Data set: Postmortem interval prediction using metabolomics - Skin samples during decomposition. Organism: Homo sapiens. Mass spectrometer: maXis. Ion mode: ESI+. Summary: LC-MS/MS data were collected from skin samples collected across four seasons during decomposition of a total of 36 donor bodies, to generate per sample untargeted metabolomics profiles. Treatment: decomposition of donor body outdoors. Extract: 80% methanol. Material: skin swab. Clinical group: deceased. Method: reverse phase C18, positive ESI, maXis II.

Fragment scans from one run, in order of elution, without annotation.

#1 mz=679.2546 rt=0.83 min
337.038,4.53
337.098,59.33
337.994,5.53
338.111,5.15
365.055,7.30
365.141,100.00
366.136,30.66

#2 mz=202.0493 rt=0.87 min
83.082,6.03
123.073,11.05
170.076,11.05
174.062,8.80
185.168,15.08
188.986,4.52
202.048,100.00

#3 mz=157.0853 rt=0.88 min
97.069,15.62
106.976,9.20
113.056,9.89
157.084,100.00

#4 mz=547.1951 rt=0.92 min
233.087,32.86
252.994,9.14
279.067,8.00
337.105,100.00
338.099,25.00
339.112,5.86
340.105,6.29
340.995,7.14
365.138,5.71
386.073,5.43
395.137,6.85
410.062,9.28
414.019,5.57
526.516,5.71

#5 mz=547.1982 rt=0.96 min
115.910,8.22
233.008,4.49
233.086,25.85
234.993,7.23
235.142,4.05
303.225,4.05
337.010,5.37
337.105,100.00
338.081,11.39
338.112,14.89
339.098,8.44
365.129,12.49
371.101,8.00
545.119,5.26

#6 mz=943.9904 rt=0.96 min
164.917,77.23
233.061,64.58
239.099,56.97
393.953,84.79
464.184,89.91
520.789,39.24
541.093,40.50
578.916,54.45
592.999,55.71
664.775,44.32
690.519,51.89
778.999,37.98
798.038,100.00
837.642,37.98

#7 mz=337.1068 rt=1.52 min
137.014,1.23
181.085,1.99
337.111,100.00

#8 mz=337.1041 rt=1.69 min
183.094,3.51
314.930,1.05
337.101,100.00

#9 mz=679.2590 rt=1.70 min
231.943,7.45
271.030,6.51
295.362,8.67
337.037,6.10
337.106,98.24
338.110,22.22
339.113,9.08
365.085,12.88
365.130,100.00
366.090,7.45
366.143,41.87
367.142,8.81
368.173,5.69
640.978,6.37

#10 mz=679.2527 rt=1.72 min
291.056,5.26
337.051,7.26
337.101,54.44
338.116,10.53
365.029,4.99
365.068,4.45
365.130,100.00
366.144,19.60

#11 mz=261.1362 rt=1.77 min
87.959,32.71
167.117,100.00
184.171,76.35
185.065,96.34
226.793,32.71

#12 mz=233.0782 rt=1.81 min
163.047,96.80
189.053,100.00
199.092,90.33

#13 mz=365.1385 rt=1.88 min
267.232,6.78
328.171,4.16
347.029,2.74
365.144,100.00

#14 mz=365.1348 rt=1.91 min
219.824,4.19
360.748,4.42
365.130,100.00

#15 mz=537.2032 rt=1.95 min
103.037,8.04
165.022,9.80
223.080,5.51
225.113,6.94
247.046,4.29
267.091,4.52
318.115,8.59
335.058,6.17
337.036,7.38
337.108,100.00
338.088,27.54
353.076,7.38
365.136,10.68
517.326,5.51

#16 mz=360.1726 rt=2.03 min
105.462,6.11
113.505,5.28
163.080,100.00
306.202,10.55
343.141,14.17

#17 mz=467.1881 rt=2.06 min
155.064,56.53
185.093,26.09
223.086,82.64
229.258,26.09
237.097,17.40
241.076,37.69
259.090,100.00
285.084,56.53
301.928,26.09
319.653,26.09
333.332,26.09
402.817,26.09
449.148,26.09

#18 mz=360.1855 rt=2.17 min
87.014,17.48
90.980,8.83
105.033,6.95
163.013,9.77
163.046,26.12
163.078,100.00
170.047,9.02
181.006,10.71
181.050,23.30
307.134,8.83
307.179,7.14
308.159,5.45
325.086,12.41
358.286,8.46

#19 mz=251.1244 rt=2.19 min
108.041,100.00
125.100,56.93
145.111,72.33
215.077,32.30
217.115,46.17

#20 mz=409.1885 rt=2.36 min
135.123,18.55
157.094,17.04
165.059,21.97
215.015,20.46
221.063,14.77
251.112,18.95
282.796,7.20
291.115,14.77
337.223,20.08
339.234,13.26
390.177,14.39
403.660,5.30
407.115,12.50
409.189,100.00

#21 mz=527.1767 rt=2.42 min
167.027,25.78
179.102,19.56
233.080,31.10
243.124,23.56
283.127,23.11
283.155,31.10
301.081,32.45
329.068,24.00
337.048,20.45
337.108,65.33
338.093,100.00
344.135,20.89
365.145,20.00
527.182,69.34

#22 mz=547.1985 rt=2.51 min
99.043,11.72
189.053,8.51
233.078,17.58
235.050,10.39
235.092,9.45
281.140,8.89
283.152,15.12
296.195,8.70
331.014,7.94
337.027,18.71
337.106,100.00
338.105,30.25
366.144,10.96
469.068,9.08

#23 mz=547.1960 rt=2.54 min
223.108,14.39
232.164,13.11
233.078,16.71
235.091,12.85
237.037,23.39
261.079,12.34
337.006,33.42
337.102,100.00
338.031,12.08
338.057,12.60
338.104,30.59
366.131,12.34
387.098,20.57
528.188,13.62

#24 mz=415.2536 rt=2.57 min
130.085,55.06
133.084,88.95
177.066,33.04
177.105,94.85
184.070,33.88
221.127,40.68
221.141,49.16
239.130,100.00
247.132,37.28
312.126,44.05
327.191,34.73
371.183,34.73
399.248,55.06
413.268,50.00

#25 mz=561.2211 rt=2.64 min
195.034,6.26
213.039,7.06
231.020,8.32
231.048,17.85
249.069,19.34
315.147,6.08
337.111,14.00
387.132,100.00
388.144,13.26
405.154,6.08

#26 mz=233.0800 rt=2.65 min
107.091,10.86
110.002,2.25
143.111,15.98
216.152,9.84
233.077,100.00

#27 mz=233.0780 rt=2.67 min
97.094,9.20
107.073,7.78
125.090,11.08
143.106,11.32
166.977,8.25
178.995,9.67
205.039,18.87
214.175,3.78
217.218,11.32
233.082,100.00

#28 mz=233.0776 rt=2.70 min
83.089,11.82
97.061,12.95
125.094,14.77
179.117,11.36
214.191,4.09
216.136,8.41
217.120,12.05
217.769,2.73
233.081,100.00

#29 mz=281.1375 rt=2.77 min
110.064,8.73
143.145,11.90
165.091,9.12
166.079,11.90
177.055,7.14
203.071,12.90
203.144,10.91
209.080,8.53
245.231,10.31
247.140,11.11
264.202,9.72
265.098,10.31
265.146,6.95
281.137,100.00

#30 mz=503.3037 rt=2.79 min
133.083,100.00
167.948,46.07
175.097,52.83
177.100,58.42
194.062,61.80
209.089,56.18
242.158,76.40
249.079,83.16
260.153,67.43
261.097,69.67
291.111,85.44
295.140,67.43
311.207,53.93
459.271,49.45

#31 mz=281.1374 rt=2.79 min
91.054,83.73
123.047,86.25
139.028,88.72
165.081,65.01
170.072,72.45
175.114,78.75
177.070,62.49
183.089,68.73
207.085,72.45
223.105,61.23
225.113,100.00
229.108,62.49
247.244,73.71
265.162,69.99

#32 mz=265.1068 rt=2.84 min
91.054,8.60
109.060,6.90
131.098,5.70
157.078,6.30
160.057,5.80
173.039,10.20
177.063,6.00
189.125,10.70
191.056,5.80
205.077,6.20
206.207,7.10
224.120,5.90
249.113,100.00
265.104,47.51

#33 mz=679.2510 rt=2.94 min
337.106,42.24
338.105,13.00
363.181,4.64
365.137,100.00
366.065,4.39
366.141,10.96
367.142,4.05

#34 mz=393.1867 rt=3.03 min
123.043,10.77
163.030,11.65
181.041,21.75
194.110,10.77
236.134,12.30
241.140,11.87
245.080,14.94
247.084,11.21
279.045,10.99
347.233,12.74
375.193,10.33
377.301,10.33
391.184,16.70
393.186,100.00

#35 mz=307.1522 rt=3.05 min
167.089,3.89
171.106,2.71
213.130,3.30
226.113,3.23
249.070,3.01
249.139,2.64
252.215,2.64
263.160,4.70
274.211,2.86
289.167,3.38
305.098,4.92
305.145,3.23
305.172,3.30
307.151,100.00

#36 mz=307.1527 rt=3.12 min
99.034,5.29
107.084,3.84
155.105,5.87
165.033,4.64
167.015,3.70
175.074,4.13
177.099,4.13
205.117,3.70
212.133,5.22
251.136,3.70
273.179,4.20
289.143,3.62
291.155,3.84
307.154,100.00

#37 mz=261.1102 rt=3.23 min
107.046,16.93
162.071,18.85
181.050,22.05
183.134,100.00
186.118,16.30
225.137,36.74
227.138,23.96
227.166,26.51
236.093,16.30
243.117,21.73
243.162,42.82
244.154,24.91
245.131,38.33
245.157,21.73

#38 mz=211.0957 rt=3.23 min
95.082,29.15
99.041,32.28
105.019,34.99
105.038,26.90
111.082,15.25
125.975,17.49
144.002,26.46
149.054,67.29
150.060,17.93
169.118,30.93
175.080,27.34
192.082,20.63
193.127,38.57
211.092,100.00

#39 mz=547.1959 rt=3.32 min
233.075,13.59
337.106,100.00
338.110,29.22
339.108,4.41

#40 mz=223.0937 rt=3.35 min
105.032,8.67
107.035,10.70
123.045,9.41
162.130,7.56
165.089,10.15
177.173,5.72
183.102,12.36
205.123,28.96
213.260,3.32
217.020,11.81
223.093,100.00

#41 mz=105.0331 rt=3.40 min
105.020,46.14
105.034,100.00
105.268,5.64

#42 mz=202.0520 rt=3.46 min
185.128,10.00
202.052,100.00

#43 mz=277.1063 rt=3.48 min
98.974,29.49
99.988,73.07
113.028,52.56
128.077,82.08
189.131,67.94
191.144,84.62
197.154,33.35
207.128,66.70
232.160,70.53
233.133,62.82
241.164,46.17
243.168,100.00
257.068,62.82
266.981,67.94

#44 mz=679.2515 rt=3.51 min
81.071,5.29
119.080,4.47
325.197,5.39
337.105,57.08
338.107,13.06
339.121,4.22
365.137,100.00
365.200,8.13
366.134,18.30
367.142,6.51
367.170,4.72

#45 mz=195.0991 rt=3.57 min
97.067,18.66
99.026,13.67
109.057,17.00
109.102,27.34
159.116,7.00
178.140,16.33
195.097,100.00

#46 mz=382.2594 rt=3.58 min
95.048,12.08
135.078,14.20
149.059,13.34
160.037,12.08
183.113,10.38
201.162,14.62
215.124,10.38
224.150,10.80
290.218,19.27
291.225,17.59
308.220,12.50
363.176,15.47
367.229,15.04
382.257,100.00

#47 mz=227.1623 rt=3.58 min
121.024,30.69
125.092,32.67
127.070,34.16
127.111,34.16
149.062,100.00
150.066,27.73
185.026,37.13
187.120,29.20
191.147,29.20
209.130,47.02
209.155,24.76
210.092,32.18
210.150,26.73
211.091,58.40

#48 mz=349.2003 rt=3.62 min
155.101,8.05
171.106,7.91
189.112,14.97
235.129,11.16
240.137,8.19
245.084,7.91
246.137,10.03
251.122,12.71
281.110,7.77
313.187,9.89
329.181,7.63
332.214,8.47
333.207,9.32
349.196,100.00

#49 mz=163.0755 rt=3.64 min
105.032,24.08
107.078,20.43
163.078,100.00

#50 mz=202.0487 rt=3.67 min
109.098,48.41
113.094,70.98
155.095,49.47
160.941,51.63
165.092,100.00
167.103,20.44
178.993,34.41
185.090,94.62
185.116,81.74

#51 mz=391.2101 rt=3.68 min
119.096,10.44
123.032,13.55
149.029,15.01
167.126,12.82
193.073,10.62
227.117,11.90
233.089,12.08
245.137,20.51
257.078,13.73
313.220,12.08
345.236,11.17
388.115,11.35
389.200,20.51
389.247,100.00

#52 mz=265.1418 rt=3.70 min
105.037,14.54
109.101,19.38
123.052,9.44
151.084,12.24
151.098,14.54
171.132,11.22
193.036,14.03
205.075,16.32
209.123,10.46
211.172,12.50
222.120,9.19
246.102,9.95
249.153,9.69
265.139,100.00

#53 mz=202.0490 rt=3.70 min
88.103,4.42
111.118,14.75
141.094,16.47
161.094,9.58
178.222,4.42
183.120,13.27
183.139,11.55
184.991,8.11
202.049,100.00

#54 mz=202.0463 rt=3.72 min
113.101,36.04
156.099,23.89
165.122,23.89
202.047,100.00

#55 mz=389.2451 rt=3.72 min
125.090,31.59
141.123,25.10
155.101,30.36
167.071,35.22
183.011,29.97
217.077,100.00
217.152,28.74
285.064,31.59
292.133,25.10
299.199,31.98
335.196,36.04
337.112,71.65
348.984,25.51
387.212,31.98

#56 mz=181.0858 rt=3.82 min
99.035,25.78
107.081,18.21
135.083,31.62
159.966,18.21
163.071,22.00
181.083,100.00

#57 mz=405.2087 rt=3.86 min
111.074,20.28
119.047,26.95
175.091,18.62
213.106,100.00
217.111,31.93
227.124,50.00
231.125,33.06
233.085,20.00
245.143,24.72
249.120,20.00
385.204,30.27
387.208,76.95
388.913,19.17
403.211,21.95

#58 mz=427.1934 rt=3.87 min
107.091,16.86
127.115,15.71
197.072,19.71
256.160,17.71
266.110,17.14
296.192,16.28
312.193,16.00
327.131,16.28
328.108,18.01
367.153,17.43
377.277,19.14
425.126,20.29
425.217,43.14
427.197,100.00

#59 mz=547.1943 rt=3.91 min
233.078,21.20
234.074,4.75
335.183,4.86
337.106,100.00
338.107,25.68
339.076,4.10
339.107,5.85

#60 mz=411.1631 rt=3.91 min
107.090,9.42
137.101,8.34
177.079,8.61
189.100,10.50
231.101,9.96
245.139,9.69
291.107,9.56
351.128,15.48
352.141,9.56
375.272,11.85
393.217,9.15
405.071,8.61
409.214,18.16
411.163,100.00

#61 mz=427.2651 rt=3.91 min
92.054,16.14
99.045,18.79
149.064,17.20
177.121,16.66
207.071,17.99
224.122,20.37
232.059,16.41
258.110,15.34
311.224,15.08
330.134,16.14
394.234,20.10
413.262,16.93
425.222,100.00
427.267,90.48

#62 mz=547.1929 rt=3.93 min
167.056,7.01
177.055,7.19
221.111,6.38
233.068,5.66
261.110,9.16
262.115,7.01
268.128,5.66
307.150,14.38
309.157,7.10
336.955,5.75
337.107,100.00
338.073,7.73
338.102,15.10
339.111,6.92

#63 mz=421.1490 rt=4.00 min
100.081,7.51
185.126,9.94
224.091,7.63
229.146,9.48
233.076,10.17
239.156,6.48
251.094,6.13
269.196,6.48
335.193,6.24
337.096,7.17
368.264,6.71
402.252,8.09
419.209,11.79
421.153,100.00

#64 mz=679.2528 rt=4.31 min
91.053,5.45
123.039,5.03
165.058,4.06
223.167,4.24
307.192,4.54
337.100,87.45
338.078,6.84
338.102,10.30
363.206,5.57
365.064,9.57
365.132,100.00
366.147,18.65
367.138,10.17
367.218,6.12

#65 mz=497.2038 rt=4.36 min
175.114,15.84
185.120,8.01
233.079,10.08
259.091,11.52
261.106,100.00
262.117,11.25
267.048,12.24
289.077,8.64
325.144,8.28
361.276,6.93
437.148,9.90
437.171,7.83
479.270,7.56
495.290,7.83

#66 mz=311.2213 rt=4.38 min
99.085,24.12
143.110,21.90
153.034,22.22
163.111,36.82
165.086,25.39
223.139,28.88
229.159,25.07
230.143,26.98
275.205,34.59
276.203,29.20
293.210,100.00
296.214,24.12
309.162,31.10
309.210,43.48

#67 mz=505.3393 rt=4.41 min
127.077,44.51
138.094,57.52
202.003,44.51
261.087,95.89
261.116,100.00
267.156,57.52
271.169,48.60
297.144,52.71
337.113,43.81
339.225,44.51
341.174,39.71
383.172,52.05
389.263,42.46
503.311,84.22

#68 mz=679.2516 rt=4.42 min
169.092,4.80
337.106,74.12
338.109,17.82
349.200,4.60
351.219,43.60
352.214,7.71
353.210,17.66
361.205,4.08
363.174,4.56
365.135,100.00
365.204,6.71
366.144,37.72
367.145,8.07

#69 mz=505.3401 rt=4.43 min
98.108,22.49
133.079,28.37
181.121,22.14
191.112,35.64
211.113,26.64
227.129,45.68
247.136,25.61
265.146,30.10
267.154,53.27
293.162,21.80
453.183,23.88
453.255,39.45
471.244,36.33
505.339,100.00

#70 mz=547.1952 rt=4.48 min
211.122,4.15
233.082,17.09
261.107,4.99
307.148,6.82
337.104,100.00
338.115,12.88
339.110,6.47
485.163,4.10
545.232,4.81

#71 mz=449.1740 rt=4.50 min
227.123,6.59
228.125,3.82
237.113,3.85
241.136,3.62
245.136,8.71
259.151,14.38
276.201,5.47
277.198,3.82
333.088,13.11
429.216,3.35
429.250,14.84
447.204,4.16
447.283,5.05
449.177,100.00

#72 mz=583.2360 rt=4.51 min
131.057,4.65
143.088,5.02
183.118,6.01
201.019,4.65
201.129,12.63
267.147,12.08
375.714,4.46
463.200,13.07
465.211,5.08
523.152,4.90
523.209,10.35
524.217,5.33
581.279,5.02
583.238,100.00

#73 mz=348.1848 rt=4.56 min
95.039,100.00
105.029,66.65
149.073,80.57
163.081,79.15
179.103,100.00
194.084,62.50
199.031,75.00
233.072,63.87
254.111,76.37
276.210,75.00
315.185,70.85
328.219,73.63
329.179,68.07
331.127,65.28

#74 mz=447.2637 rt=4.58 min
89.063,13.95
105.027,11.22
121.102,13.24
149.024,46.53
149.060,100.00
193.087,86.67
227.133,14.81
237.078,40.67
241.154,8.73
245.137,11.46
259.150,8.50
341.100,32.96
429.227,27.37
445.271,11.15

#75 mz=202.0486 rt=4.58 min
87.080,10.48
97.101,6.88
115.077,7.34
183.105,11.08
187.131,8.69
202.052,100.00

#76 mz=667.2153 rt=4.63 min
105.030,11.78
230.078,9.50
335.183,10.98
337.106,67.09
338.104,11.11
338.220,9.23
345.156,9.91
351.215,27.44
353.095,100.00
353.239,12.85
354.097,20.75
365.121,14.05
657.074,10.17
665.401,11.91

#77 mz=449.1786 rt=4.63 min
105.038,67.58
109.045,26.12
150.058,31.98
173.118,29.27
189.076,25.68
229.076,27.03
261.129,28.83
284.095,25.22
305.164,31.54
306.174,29.27
344.134,28.37
415.215,28.83
447.229,100.00
447.272,77.49

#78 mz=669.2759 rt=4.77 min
107.048,6.57
227.143,26.37
287.159,6.21
300.292,6.21
337.098,12.65
338.095,9.68
489.220,8.17
490.207,10.19
549.182,6.29
549.240,15.32
609.244,27.39
610.230,6.21
667.305,10.69
669.272,100.00

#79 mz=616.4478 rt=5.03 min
259.108,27.98
301.108,28.39
303.127,90.53
305.154,31.69
323.144,31.27
337.096,73.24
338.106,42.38
377.161,28.81
379.105,38.67
407.303,28.81
599.448,41.97
613.286,100.00
614.304,46.51
616.450,79.00

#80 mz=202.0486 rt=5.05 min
91.061,12.68
97.062,15.86
113.053,10.99
158.076,7.19
159.139,16.92
202.046,100.00

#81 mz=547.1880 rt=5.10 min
83.048,6.13
150.058,5.85
175.101,5.57
190.007,6.04
233.075,16.35
234.087,5.39
279.068,5.57
335.221,14.29
337.102,100.00
338.111,27.39
526.991,7.98
544.330,5.85
545.325,15.97
545.352,10.40

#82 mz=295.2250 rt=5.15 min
93.069,34.42
95.074,31.18
99.080,43.31
120.080,26.32
137.139,49.00
150.098,25.10
159.092,27.54
189.109,25.51
259.207,64.79
277.212,80.57
278.228,33.59
279.151,39.28
279.238,32.79
295.227,100.00

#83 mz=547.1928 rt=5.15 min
209.116,6.11
217.146,6.27
233.082,19.93
234.137,5.77
261.101,6.53
275.210,5.60
307.188,6.45
337.060,15.27
337.099,100.00
338.068,6.53
338.107,27.39
339.112,5.68
527.313,6.19
545.232,9.67

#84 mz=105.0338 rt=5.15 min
95.049,11.08
105.032,100.00

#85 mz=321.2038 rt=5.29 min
93.064,19.65
107.088,13.01
147.016,14.16
173.081,14.74
184.098,18.21
229.137,13.01
247.141,13.30
259.219,12.71
265.098,19.36
267.129,13.30
285.253,14.45
317.173,12.43
319.302,19.95
321.208,100.00

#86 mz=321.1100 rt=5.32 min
177.083,13.04
192.101,19.30
205.124,12.28
206.172,21.56
213.143,17.04
245.055,23.30
275.183,12.78
285.100,18.30
290.238,21.56
301.296,15.78
305.181,19.04
319.285,33.59
319.310,35.84
321.108,100.00

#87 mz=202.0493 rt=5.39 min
98.198,3.78
167.105,11.32
182.467,4.40
202.050,100.00

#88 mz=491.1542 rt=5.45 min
105.033,15.31
149.059,25.49
160.993,7.53
184.073,4.47
267.051,7.58
285.068,5.10
334.096,100.00
335.096,11.16
371.077,7.98
389.094,6.49
475.105,18.47
476.112,5.78

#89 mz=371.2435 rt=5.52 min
97.097,4.54
105.037,3.58
125.098,6.67
127.085,2.75
127.104,2.79
150.068,3.68
171.101,2.49
189.114,19.53
190.117,4.84
227.120,3.18
227.137,2.95
285.036,2.52
369.229,2.92
371.242,100.00

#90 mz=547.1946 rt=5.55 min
209.121,5.68
233.078,19.02
267.108,4.27
337.014,5.68
337.104,100.00
338.111,22.08
339.093,4.32
545.172,5.34
545.315,5.29
545.346,8.39

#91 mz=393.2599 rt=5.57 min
91.059,10.71
149.017,13.54
149.060,11.32
151.098,10.71
163.055,12.32
163.074,17.18
165.055,15.15
196.073,16.97
233.080,13.54
247.084,11.52
334.168,14.55
355.366,12.32
377.231,10.50
393.259,100.00
